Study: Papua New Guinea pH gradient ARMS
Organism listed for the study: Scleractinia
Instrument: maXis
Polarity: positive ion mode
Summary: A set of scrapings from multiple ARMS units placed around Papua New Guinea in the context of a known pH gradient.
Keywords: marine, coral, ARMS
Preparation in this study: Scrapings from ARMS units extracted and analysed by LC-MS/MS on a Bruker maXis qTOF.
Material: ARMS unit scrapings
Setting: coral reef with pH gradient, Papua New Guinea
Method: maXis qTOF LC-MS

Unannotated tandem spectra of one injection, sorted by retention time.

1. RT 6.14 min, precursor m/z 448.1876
152.065(152)
180.069(152)
183.035(139)
229.089(189)
251.022(170)
256.921(133)
268.145(167)
292.902(238)
311.176(152)
312.180(145)
341.231(170)
357.173(136)
358.095(164)
387.183(195)
387.320(148)
393.218(142)
419.149(127)
425.221(152)
426.194(124)
429.244(136)
430.177(152)
448.182(999)

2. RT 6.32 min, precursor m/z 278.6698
104.107(800)
105.107(138)
112.990(650)
118.921(148)
124.999(268)
130.999(203)
162.952(189)
180.957(254)
184.074(999)
192.957(759)
198.969(181)
208.006(337)
210.971(648)
216.980(165)
226.017(307)
228.981(323)
236.100(130)
236.985(292)
244.024(199)
259.113(148)
261.157(150)
270.164(158)

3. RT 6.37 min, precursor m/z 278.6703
97.102(129)
100.987(129)
104.107(579)
107.091(155)
112.990(490)
136.933(323)
139.029(330)
154.948(151)
158.040(160)
162.946(212)
180.962(260)
184.073(999)
192.956(203)
210.968(275)
226.014(258)
228.978(323)
236.984(289)
240.034(352)
244.021(186)
254.992(286)
261.155(271)
270.163(131)

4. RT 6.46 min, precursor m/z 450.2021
95.089(47)
158.969(46)
173.080(45)
222.991(57)
232.171(51)
251.126(45)
272.011(45)
291.038(53)
293.154(46)
295.157(51)
313.178(86)
319.074(45)
330.067(52)
345.242(45)
350.208(45)
351.177(55)
352.083(57)
389.265(50)
404.142(66)
432.182(128)
439.906(52)
450.197(999)

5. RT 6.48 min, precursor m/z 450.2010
148.060(103)
157.023(94)
163.963(103)
164.947(120)
181.983(140)
199.971(94)
201.982(122)
204.969(111)
218.991(127)
292.183(118)
300.063(98)
305.166(98)
327.934(138)
328.063(170)
341.246(103)
348.073(151)
363.171(111)
369.146(111)
387.159(103)
414.184(98)
432.183(256)
450.201(999)

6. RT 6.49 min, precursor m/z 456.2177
105.070(82)
124.998(65)
143.083(69)
158.959(94)
161.094(75)
175.152(49)
198.109(65)
235.000(72)
237.039(90)
274.907(60)
305.173(50)
306.893(62)
308.950(61)
414.198(98)
415.193(69)
422.950(69)
432.195(53)
432.234(58)
433.224(93)
454.188(72)
454.272(50)
456.215(999)

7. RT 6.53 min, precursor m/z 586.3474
104.109(373)
151.019(81)
160.083(86)
167.105(67)
175.956(76)
220.133(63)
236.066(75)
298.050(75)
342.862(60)
348.657(91)
416.253(61)
437.238(92)
459.284(999)
460.287(368)
461.288(65)
483.273(97)
511.277(64)
513.133(64)
518.355(604)
519.360(263)
526.340(66)
555.141(65)

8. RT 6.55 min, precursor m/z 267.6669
98.985(252)
104.107(999)
112.017(104)
112.992(430)
118.918(215)
130.023(112)
136.931(223)
141.035(105)
162.946(217)
167.041(113)
176.136(107)
180.959(347)
184.075(728)
185.075(156)
192.958(682)
198.965(241)
208.007(129)
210.968(237)
228.978(341)
236.985(108)
240.033(153)
244.030(116)

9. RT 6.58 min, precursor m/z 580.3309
104.107(999)
120.090(133)
195.138(187)
206.965(148)
207.140(192)
209.130(159)
222.135(177)
223.116(127)
223.155(138)
247.144(162)
257.189(148)
273.158(146)
397.270(170)
431.214(138)
437.240(127)
457.275(155)
467.231(133)
475.250(302)
489.342(146)
493.273(136)
521.253(155)
580.326(168)

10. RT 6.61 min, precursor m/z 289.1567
104.106(999)
112.013(170)
112.992(305)
118.921(477)
121.026(182)
124.999(600)
131.002(260)
136.931(359)
138.947(151)
139.033(272)
149.003(151)
154.942(305)
162.946(595)
163.979(158)
180.958(298)
184.074(598)
192.959(465)
198.968(730)
206.050(172)
210.969(182)
228.976(246)
241.005(347)

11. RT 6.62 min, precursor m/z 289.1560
104.107(999)
105.108(131)
112.015(154)
112.990(547)
118.920(334)
125.000(213)
131.002(151)
136.933(287)
143.967(137)
148.043(143)
154.941(467)
162.946(467)
171.053(133)
172.958(217)
180.954(440)
184.076(438)
192.954(418)
198.968(436)
210.967(442)
216.975(133)
222.014(137)
222.990(176)

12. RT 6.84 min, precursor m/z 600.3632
104.107(352)
105.111(86)
133.100(94)
158.959(91)
169.124(96)
194.946(75)
262.924(121)
332.150(92)
342.302(89)
343.998(76)
363.130(94)
370.348(104)
448.834(92)
451.258(191)
452.250(99)
473.302(999)
474.299(350)
475.308(88)
513.828(110)
532.375(467)
533.376(153)
554.213(80)

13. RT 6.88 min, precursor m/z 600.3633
104.108(567)
118.086(197)
135.117(190)
226.952(161)
247.923(168)
261.082(184)
262.917(274)
288.920(229)
310.250(158)
350.857(177)
387.246(155)
405.178(187)
418.933(158)
450.235(161)
451.264(158)
473.045(155)
473.298(999)
474.309(177)
481.283(206)
514.226(197)
532.375(867)
533.376(300)

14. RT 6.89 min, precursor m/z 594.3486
104.108(999)
105.111(333)
116.111(192)
141.161(138)
184.068(152)
216.082(135)
268.031(195)
277.069(223)
285.870(135)
288.974(144)
395.209(138)
433.245(161)
451.240(147)
459.283(172)
463.242(147)
489.267(152)
491.258(189)
508.217(164)
535.274(141)
562.475(161)
566.335(141)
591.431(147)

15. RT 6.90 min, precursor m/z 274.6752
104.108(549)
112.993(876)
121.019(409)
125.921(345)
131.003(362)
136.929(642)
137.004(350)
139.033(356)
150.038(403)
157.017(327)
162.947(999)
184.071(964)
192.956(648)
193.958(368)
198.969(386)
208.009(327)
215.130(386)
216.980(421)
223.009(339)
228.978(467)
236.980(345)
244.037(421)

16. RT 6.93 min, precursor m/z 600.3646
104.106(380)
105.108(20)
173.096(23)
191.100(26)
202.965(21)
326.720(19)
342.969(21)
430.284(19)
451.255(76)
453.254(24)
464.247(20)
473.298(999)
474.303(264)
475.309(75)
500.783(19)
505.255(22)
519.259(20)
531.777(19)
532.374(487)
533.375(178)
534.382(59)
548.319(20)

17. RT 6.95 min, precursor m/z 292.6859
104.107(999)
139.027(203)
149.052(210)
154.938(200)
158.042(390)
162.946(246)
167.041(240)
180.959(293)
184.076(513)
192.959(490)
208.003(503)
210.967(702)
216.982(343)
228.987(276)
236.981(390)
244.025(203)
245.139(233)
252.029(280)
254.996(343)
270.044(210)
275.173(223)
284.188(293)

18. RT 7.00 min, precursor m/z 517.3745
104.109(97)
105.113(82)
107.970(132)
146.984(90)
184.073(170)
194.935(109)
236.155(103)
324.319(78)
346.653(122)
347.254(84)
354.201(111)
355.224(88)
429.273(88)
435.190(99)
457.304(80)
459.285(174)
473.300(84)
513.051(101)
513.471(128)
515.281(101)
515.421(82)
517.374(999)

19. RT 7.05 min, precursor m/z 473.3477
128.079(152)
133.102(169)
147.078(125)
158.964(166)
194.937(140)
198.956(104)
200.955(128)
202.056(118)
238.107(162)
266.197(113)
272.928(140)
291.161(123)
305.125(116)
348.887(164)
370.149(109)
381.242(113)
389.172(118)
392.275(133)
402.255(106)
455.299(101)
471.376(113)
473.344(999)

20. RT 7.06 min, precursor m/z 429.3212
109.098(58)
128.043(55)
137.062(78)
146.091(92)
158.963(124)
169.082(54)
181.083(66)
214.911(57)
226.957(57)
240.034(71)
246.996(57)
268.961(59)
276.891(57)
312.304(80)
316.950(60)
327.214(72)
353.195(54)
367.180(60)
375.194(54)
413.230(80)
414.275(68)
429.317(999)

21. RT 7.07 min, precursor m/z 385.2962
133.107(102)
188.916(83)
252.270(71)
270.907(73)
271.103(73)
282.306(64)
298.683(64)
299.027(40)
319.225(90)
321.219(104)
324.317(73)
332.234(88)
343.198(55)
354.325(29)
383.325(54)
385.294(999)

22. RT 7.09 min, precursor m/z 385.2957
160.928(116)
162.946(161)
184.122(174)
197.075(64)
206.926(158)
217.143(192)
230.096(149)
244.927(155)
245.080(149)
290.940(155)
320.274(116)
321.123(140)
324.315(116)
325.337(137)
328.032(76)
372.895(186)
383.394(143)
385.290(999)

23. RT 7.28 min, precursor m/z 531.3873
105.111(166)
107.970(123)
141.095(152)
196.082(115)
224.910(138)
225.050(182)
253.137(138)
262.917(166)
324.915(160)
342.896(118)
401.219(115)
401.845(152)
406.879(121)
419.305(140)
447.954(115)
458.977(146)
471.278(138)
473.299(359)
474.285(160)
487.873(171)
525.264(115)
531.386(999)

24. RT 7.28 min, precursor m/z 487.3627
109.971(117)
130.969(132)
146.982(145)
165.026(143)
168.935(122)
188.919(127)
200.958(145)
214.060(101)
230.097(117)
238.959(130)
253.102(106)
277.034(156)
300.920(109)
306.163(106)
330.893(104)
334.913(112)
350.235(114)
365.132(104)
377.189(143)
420.320(150)
476.785(109)
487.364(999)

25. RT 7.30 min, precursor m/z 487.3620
107.974(63)
129.986(114)
139.113(63)
202.065(81)
216.926(44)
305.164(67)
307.958(96)
320.268(67)
325.923(88)
335.065(67)
406.169(63)
415.247(47)
425.214(75)
431.351(37)
439.014(58)
442.369(34)
453.785(70)
485.265(40)
487.362(999)

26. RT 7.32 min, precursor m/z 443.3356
191.092(50)
214.923(85)
250.950(72)
255.103(62)
255.208(92)
313.991(65)
324.265(47)
326.232(47)
329.172(56)
330.918(72)
331.914(82)
367.169(50)
385.224(90)
428.182(53)
441.255(57)
443.334(999)

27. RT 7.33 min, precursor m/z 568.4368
104.106(999)
130.001(237)
181.021(149)
184.076(474)
194.935(156)
231.088(169)
237.150(123)
278.151(143)
301.213(162)
340.905(182)
349.163(165)
362.948(143)
364.272(188)
366.875(133)
421.234(120)
427.276(123)
434.871(165)
442.269(126)
477.323(156)
547.399(175)
565.386(149)
568.435(496)

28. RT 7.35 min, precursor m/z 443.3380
148.994(71)
155.017(91)
175.028(97)
189.020(123)
215.069(95)
216.188(69)
240.929(69)
266.080(108)
291.198(80)
297.175(80)
299.310(43)
305.167(98)
317.141(52)
319.879(85)
321.158(95)
323.191(43)
329.107(43)
340.357(117)
345.210(78)
354.123(91)
369.269(93)
443.333(999)

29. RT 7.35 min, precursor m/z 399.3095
113.095(90)
156.067(92)
177.984(94)
184.092(94)
188.922(165)
189.015(112)
194.177(94)
194.935(101)
212.946(70)
216.086(103)
221.138(64)
225.106(77)
259.900(83)
297.900(77)
301.099(103)
313.300(83)
340.346(68)
343.194(66)
344.216(50)
365.205(114)
374.835(68)
399.311(999)

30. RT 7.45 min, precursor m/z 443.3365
104.993(96)
107.968(142)
109.111(101)
116.072(116)
135.112(90)
193.080(98)
202.963(155)
208.946(46)
212.073(98)
234.052(151)
285.161(94)
333.224(81)
336.893(83)
384.252(116)
387.297(94)
399.267(63)
409.194(50)
441.294(94)
443.331(999)
